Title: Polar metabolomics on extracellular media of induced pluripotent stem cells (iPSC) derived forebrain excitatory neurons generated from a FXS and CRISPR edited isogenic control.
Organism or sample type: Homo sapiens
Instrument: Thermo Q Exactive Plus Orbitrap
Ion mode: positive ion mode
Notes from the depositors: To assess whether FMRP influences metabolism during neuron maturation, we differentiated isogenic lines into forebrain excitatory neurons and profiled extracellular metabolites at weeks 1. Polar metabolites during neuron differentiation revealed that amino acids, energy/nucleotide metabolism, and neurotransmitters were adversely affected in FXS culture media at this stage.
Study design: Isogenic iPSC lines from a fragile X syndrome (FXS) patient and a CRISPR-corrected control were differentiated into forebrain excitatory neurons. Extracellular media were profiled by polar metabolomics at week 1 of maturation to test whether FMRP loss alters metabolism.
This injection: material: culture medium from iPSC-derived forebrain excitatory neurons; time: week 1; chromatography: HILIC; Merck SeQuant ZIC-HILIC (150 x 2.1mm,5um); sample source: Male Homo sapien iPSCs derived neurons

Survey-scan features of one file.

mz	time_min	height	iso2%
112.087	8.56	7.4e5	-
111.056	8.59	2.3e6	-
86.097	8.59	1.3e6	-
111.075	8.64	6.2e5	-
74.097	8.73	4.4e6	-
72.081	8.73	1.3e6	-
104.071	8.73	6.7e5	-
130.159	8.76	8.8e5	-
110.072	8.78	1.7e7	-
74.097	8.78	4.7e6	-
83.061	8.78	1.7e6	-
95.061	8.78	1.3e6	-
112.087	8.78	6.8e5	-
93.045	8.78	6.0e5	-
156.077	8.80	5.3e7	-
150.014	8.80	7.6e5	-
162.097	8.80	7.5e5	-
445.165	8.80	6.1e5	11
88.040	8.80	5.9e5	-
157.074	8.80	5.9e5	-
106.050	8.83	4.8e6	1
72.081	8.83	1.2e6	-
116.071	8.85	3.0e6	-
118.061	8.90	4.8e5	-
184.073	9.02	1.3e6	-
123.040	9.07	1.0e6	-
90.092	9.07	6.5e5	-
86.097	9.10	1.3e6	-
83.061	9.14	6.8e5	-
95.061	9.19	7.1e5	-
123.041	9.26	1.1e6	-
128.954	9.26	4.4e5	-
132.102	9.36	1.6e6	-
90.092	9.36	7.7e5	-
112.087	9.36	4.7e5	-
139.123	9.39	4.9e5	-
74.097	9.43	5.7e6	-
130.159	9.46	7.6e5	-
241.031	9.51	6.0e5	9
136.062	9.53	6.7e5	-
214.082	9.60	1.4e6	-
110.072	9.65	8.5e6	-
104.071	9.65	6.1e5	-
88.076	9.68	3.0e6	-
111.056	9.68	2.4e6	-
132.102	9.68	1.7e6	-
136.062	9.70	9.6e5	-
90.092	9.70	7.6e5	-
83.061	9.70	7.5e5	-
139.123	9.70	5.2e5	-
239.014	9.73	1.2e6	2
95.061	9.73	7.4e5	-
74.097	9.75	6.4e6	-
111.092	9.75	4.8e5	-
88.076	9.77	3.1e6	-
116.071	9.77	2.7e6	-
132.102	9.77	1.7e6	-
104.107	9.85	5.3e6	-
116.071	9.85	2.5e6	-
130.159	9.90	8.3e5	-
72.081	9.92	1.0e6	-
114.092	9.94	5.4e5	-
131.118	9.97	1.4e6	-
123.040	9.97	1.0e6	-
74.097	10.02	6.8e6	-
95.061	10.04	5.0e5	-
128.954	10.09	5.8e5	-
104.103	10.09	5.3e5	-
104.107	10.14	8.9e7	-
72.081	10.14	9.5e5	-
132.102	10.19	1.6e6	-
123.040	10.19	1.4e6	-
337.171	10.21	1.2e6	-
104.111	10.21	6.4e5	-
104.104	10.23	6.3e5	-
128.954	10.26	6.9e5	-
95.061	10.26	4.4e5	-
72.081	10.31	8.4e5	-
90.092	10.31	5.9e5	-
116.071	10.33	1.8e6	-
265.112	10.35	1.1e7	-
122.071	10.35	4.3e6	-
86.097	10.38	1.0e6	-
116.071	10.40	1.7e6	-
132.102	10.40	1.4e6	-
136.062	10.43	6.1e5	-
144.048	10.45	1.9e6	-
140.082	10.45	8.4e5	-
267.107	10.45	4.6e5	-
110.072	10.52	1.6e6	-
74.097	10.55	6.4e6	-
136.062	10.55	7.0e5	-
90.092	10.57	5.6e5	-
105.111	10.60	5.0e5	-
72.081	10.62	8.4e5	-
110.072	10.69	1.5e6	-
111.092	10.77	4.6e5	-
136.062	10.79	6.7e5	-
90.092	10.84	6.0e5	-
74.097	10.91	7.5e6	-
132.102	10.91	1.4e6	-
130.159	10.91	8.2e5	-
90.092	10.91	6.3e5	-
74.097	11.06	7.1e6	-
136.062	11.08	6.9e5	-
72.081	11.08	6.2e5	-
111.092	11.08	5.0e5	-
88.076	11.18	3.0e6	-
90.092	11.21	6.4e5	-
136.062	11.33	7.1e5	-
90.092	11.33	6.3e5	-
74.097	11.43	8.2e6	-
123.040	11.45	1.1e6	-
111.092	11.47	5.7e5	-
74.097	11.57	8.8e6	-
171.149	11.57	2.4e6	-
90.092	11.57	7.0e5	-
123.040	11.60	1.2e6	-
128.954	11.64	5.8e5	-
74.097	11.69	8.5e6	-
132.102	11.72	1.2e6	-
111.092	11.72	5.7e5	-
123.040	11.79	1.1e6	-
136.062	11.91	6.6e5	-
90.092	11.96	6.0e5	-
74.097	11.98	8.4e6	-
123.040	12.01	1.2e6	-
132.102	12.01	1.0e6	-
74.097	12.08	9.1e6	-
136.062	12.15	6.1e5	-
144.982	12.27	8.3e5	-
123.040	12.35	1.2e6	-
128.954	12.35	6.1e5	-
74.097	12.37	1.0e7	-
88.076	12.39	3.1e6	-
111.092	12.42	5.8e5	-
136.062	12.47	6.4e5	-
130.086	12.47	5.7e5	-
90.092	12.47	5.7e5	-
74.097	12.52	9.3e6	-
104.107	12.54	6.5e5	-
131.086	12.54	4.3e5	-
74.097	12.56	9.6e6	-
84.081	12.59	1.9e6	-
90.092	12.59	5.7e5	-
104.107	12.61	6.9e5	-
233.149	12.61	5.1e5	-
251.160	12.64	4.9e6	1
137.071	12.64	5.1e5	-
462.247	12.66	5.1e5	-
114.092	12.66	5.0e5	-
191.077	12.71	6.9e5	-
191.103	12.71	5.5e5	-
147.113	12.73	1.3e7	-
130.086	12.73	9.1e6	-
84.081	12.73	4.3e6	-
358.200	12.73	9.7e5	-
148.116	12.73	8.6e5	-
137.071	12.73	6.8e5	-
234.077	12.76	1.1e6	-
129.102	12.76	5.6e5	-
123.040	12.83	1.0e6	-
137.071	12.85	8.0e5	-
90.092	12.85	5.6e5	-
132.102	12.90	9.7e5	-
111.092	12.93	6.0e5	-
74.097	12.97	1.0e7	-
72.081	13.02	9.8e5	-
130.159	13.09	9.4e5	-
88.076	13.17	3.4e6	-
130.159	13.19	9.6e5	-
123.040	13.21	1.0e6	-
90.092	13.21	6.8e5	-
131.086	13.21	5.0e5	-
158.092	13.24	5.2e5	-
176.116	13.26	5.8e5	-
219.109	13.26	4.8e5	-
175.119	13.29	4.1e7	-
181.139	13.29	1.6e6	-
386.206	13.29	1.2e6	4
111.092	13.29	6.7e5	-
74.097	13.31	1.2e7	-
86.097	13.31	8.8e5	-
197.101	13.31	7.6e5	-
130.098	13.31	5.6e5	-
112.087	13.31	5.1e5	-
95.061	13.31	4.6e5	-
116.071	13.33	2.5e6	-
123.040	13.38	1.1e6	-
74.097	13.41	1.2e7	-
112.087	13.48	7.5e5	-
88.076	13.53	3.4e6	-
144.982	13.58	1.9e6	-
112.087	13.58	7.9e5	-
123.041	13.60	1.2e6	-
146.980	13.60	8.7e5	-
112.087	13.70	7.0e5	-
132.102	13.75	8.3e5	-
74.097	13.84	1.3e7	-
123.040	13.94	1.2e6	-
112.087	13.94	6.3e5	-
111.092	14.01	6.8e5	-
74.097	14.06	1.4e7	-
90.092	14.06	6.8e5	-
123.040	14.11	1.1e6	-
132.102	14.18	8.8e5	-
95.061	14.18	4.4e5	-
123.040	14.28	1.2e6	-
112.087	14.28	4.8e5	-
123.040	14.45	1.1e6	-
90.092	14.47	7.0e5	-
88.076	14.50	3.6e6	-
116.071	14.50	2.0e6	-
123.041	14.57	1.2e6	-
100.112	14.57	4.4e5	-
95.061	14.62	4.6e5	-
123.041	14.69	1.1e6	-
111.092	14.71	1.3e6	-
74.097	14.74	1.5e7	-
74.097	14.81	1.5e7	-
111.092	14.93	7.7e5	-
123.041	14.98	1.1e6	-
74.097	15.08	1.5e7	-
95.061	15.10	4.6e5	-
74.097	15.12	1.5e7	-
88.076	15.12	3.7e6	-
74.097	15.27	1.5e7	-
90.092	15.27	7.7e5	-
123.041	15.34	1.2e6	-
88.076	15.37	3.6e6	-
90.092	15.37	7.6e5	-
74.097	15.44	1.5e7	-
95.061	15.44	4.3e5	-
116.071	15.46	2.1e6	-
72.081	15.61	1.4e6	-
74.097	15.71	1.6e7	-
88.076	15.71	3.7e6	-
90.092	15.71	7.2e5	-
111.092	15.75	6.4e5	-
136.062	15.78	5.8e5	-
123.041	15.80	1.1e6	-
86.097	15.80	7.2e5	-
74.097	15.92	1.5e7	-
86.097	16.00	7.1e5	-
86.097	16.02	6.1e5	-
90.092	16.12	7.5e5	-
95.061	16.14	4.3e5	-
123.041	16.24	1.1e6	-
116.071	16.26	2.1e6	-
72.081	16.26	1.7e6	-
90.092	16.26	7.7e5	-
88.076	16.33	3.3e6	-
90.092	16.38	8.1e5	-
74.097	16.41	1.5e7	-
